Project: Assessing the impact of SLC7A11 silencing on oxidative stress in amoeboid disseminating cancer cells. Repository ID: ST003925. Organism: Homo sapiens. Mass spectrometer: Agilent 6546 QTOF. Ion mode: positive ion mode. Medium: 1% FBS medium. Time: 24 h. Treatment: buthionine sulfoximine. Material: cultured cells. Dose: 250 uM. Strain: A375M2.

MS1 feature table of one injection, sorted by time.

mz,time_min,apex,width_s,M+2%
301.073,15.62,1.8e4,5,-
626.241,15.63,1.2e4,6,-
318.277,15.63,1.1e4,5,-
256.262,15.63,6.6e3,5,-
443.229,15.65,1.2e4,5,22
435.151,15.65,9.6e3,10,-
263.235,15.65,9.2e3,9,-
202.923,15.65,8.4e3,218,-
426.161,15.65,6.9e3,5,-
616.173,15.67,7.3e3,9,-
288.287,15.77,1.6e4,6,-
475.389,15.77,9.9e3,5,-
1273.456,15.77,9.4e3,5,-
643.266,15.77,6.0e3,9,-
273.088,15.78,6.1e3,6,-
453.073,15.82,4.3e4,5,-
367.132,15.82,6.7e3,6,-
293.145,15.83,3.4e4,5,-
211.142,15.83,3.1e4,6,-
271.163,15.83,7.6e3,5,-
431.258,15.85,8.2e3,14,-
773.270,15.88,1.4e4,6,-
381.185,15.88,1.2e4,8,-
657.304,15.88,9.3e3,15,-
346.308,15.88,6.8e3,5,-
324.298,15.90,6.7e3,8,-
382.192,15.92,6.2e3,8,-
276.267,15.95,2.1e4,5,-
228.277,15.95,1.0e4,6,-
467.142,15.95,8.3e3,15,-
387.319,15.97,1.3e4,5,-
228.242,15.98,3.2e4,5,-
469.180,15.98,6.5e3,6,-
391.206,16.02,8.8e3,6,-
611.243,16.03,7.8e3,6,-
789.244,16.03,6.0e3,6,-
773.270,16.05,3.8e4,5,14
451.170,16.05,9.6e3,12,-
467.155,16.07,1.3e4,5,-
346.308,16.07,7.3e3,6,-
326.866,16.07,6.9e3,105,-
225.194,16.07,6.9e3,5,-
348.324,16.08,8.5e3,4,-
272.257,16.12,1.9e4,7,-
294.238,16.12,7.9e3,6,-
389.180,16.12,6.2e3,6,-
102.090,16.13,2.0e4,6,-
244.225,16.13,1.1e4,5,-
172.168,16.13,6.5e3,6,-
664.197,16.15,4.2e4,15,14
563.373,16.15,1.8e4,15,12
558.417,16.15,7.1e3,13,-
402.319,16.17,9.3e3,5,-
363.296,16.18,1.6e4,6,-
296.181,16.18,7.0e3,5,-
273.108,16.20,1.8e4,6,-
332.329,16.22,1.2e4,10,-
277.251,16.25,3.3e4,18,-
346.308,16.28,9.7e3,4,-
789.244,16.30,3.6e4,6,17
402.355,16.30,1.2e4,16,-
751.288,16.30,7.5e3,6,-
666.198,16.30,6.3e3,15,-
626.241,16.30,6.1e3,12,-
342.371,16.32,2.7e4,5,-
278.254,16.32,8.5e3,20,-
320.293,16.32,6.7e3,4,-
538.248,16.33,1.2e4,6,-
249.155,16.33,7.3e3,86,-
469.180,16.33,7.0e3,5,-
522.352,16.35,1.0e4,26,-
265.103,16.37,3.8e4,5,-
455.222,16.40,1.6e4,8,-
486.164,16.40,1.0e4,5,-
271.186,16.42,3.2e4,7,-
341.386,16.42,1.2e4,27,-
336.188,16.42,6.4e3,5,-
342.371,16.43,2.8e4,5,-
418.192,16.43,1.4e4,6,-
396.210,16.43,1.1e4,6,-
308.184,16.45,1.8e4,6,-
544.333,16.45,7.0e3,25,-
340.355,16.48,3.3e4,5,-
310.157,16.48,6.4e3,5,-
265.103,16.50,4.0e4,6,-
337.123,16.50,3.7e4,6,-
348.324,16.50,1.1e4,5,-
320.292,16.50,7.4e3,6,-
329.314,16.52,1.7e4,6,-
268.262,16.52,1.1e4,5,-
339.152,16.53,2.2e4,6,-
277.178,16.53,1.5e4,6,-
346.308,16.53,1.3e4,5,-
262.142,16.53,6.9e3,6,-
316.319,16.53,6.4e3,6,-
309.129,16.55,1.7e4,7,-
342.371,16.57,2.7e4,5,-
258.277,16.57,1.1e4,5,-
648.224,16.58,2.5e4,6,-
453.185,16.60,1.5e4,9,-
